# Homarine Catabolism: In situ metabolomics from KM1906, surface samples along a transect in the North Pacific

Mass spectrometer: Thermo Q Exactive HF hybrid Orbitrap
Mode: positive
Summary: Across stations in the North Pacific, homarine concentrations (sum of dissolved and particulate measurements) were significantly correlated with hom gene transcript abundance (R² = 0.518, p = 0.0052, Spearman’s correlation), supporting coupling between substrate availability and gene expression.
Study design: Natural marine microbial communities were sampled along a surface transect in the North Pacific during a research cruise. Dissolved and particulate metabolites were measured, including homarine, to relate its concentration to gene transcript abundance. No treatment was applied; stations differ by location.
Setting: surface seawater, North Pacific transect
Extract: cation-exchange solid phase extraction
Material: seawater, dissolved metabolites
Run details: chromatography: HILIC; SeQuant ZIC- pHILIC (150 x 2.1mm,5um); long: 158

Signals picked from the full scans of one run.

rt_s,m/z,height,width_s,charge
7,169.123,8.4e4,8,-
8,526.884,9.3e4,5,-
8,250.892,7.2e4,7,-
8,212.936,3.4e4,13,-
8,184.920,3.2e4,9,-
8,142.159,3.2e4,12,-
9,93.022,8.9e4,21,-
9,66.035,6.8e4,4,-
9,172.145,6.6e4,8,-
9,73.079,5.2e4,4,-
9,173.202,4.8e4,5,-
9,248.164,4.6e4,10,-
9,527.880,4.5e4,6,-
9,153.139,4.5e4,4,-
9,148.112,4.3e4,22,-
9,184.038,5.1e4,6,-
9,157.170,4.8e4,7,-
9,147.960,4.8e4,9,-
9,140.144,4.8e4,22,-
9,365.104,4.7e4,10,-
9,159.102,4.7e4,7,-
9,298.909,4.5e4,5,-
9,179.064,4.0e4,13,-
9,103.132,3.9e4,6,-
9,289.249,3.2e4,51,-
9,368.426,3.1e4,9,-
10,408.146,6.6e4,6,-
10,423.157,5.3e4,6,-
10,286.213,3.7e4,38,-
10,213.931,3.1e4,14,-
11,136.022,9.5e4,25,-
11,343.296,5.8e4,84,-
11,149.014,3.4e4,7,-
11,136.112,2.8e4,21,-
11,83.086,2.5e4,16,-
12,257.153,8.3e4,82,-
12,708.513,5.3e4,5,-
12,184.889,3.8e4,6,-
13,358.202,7.0e4,25,1
13,354.099,5.1e4,14,-
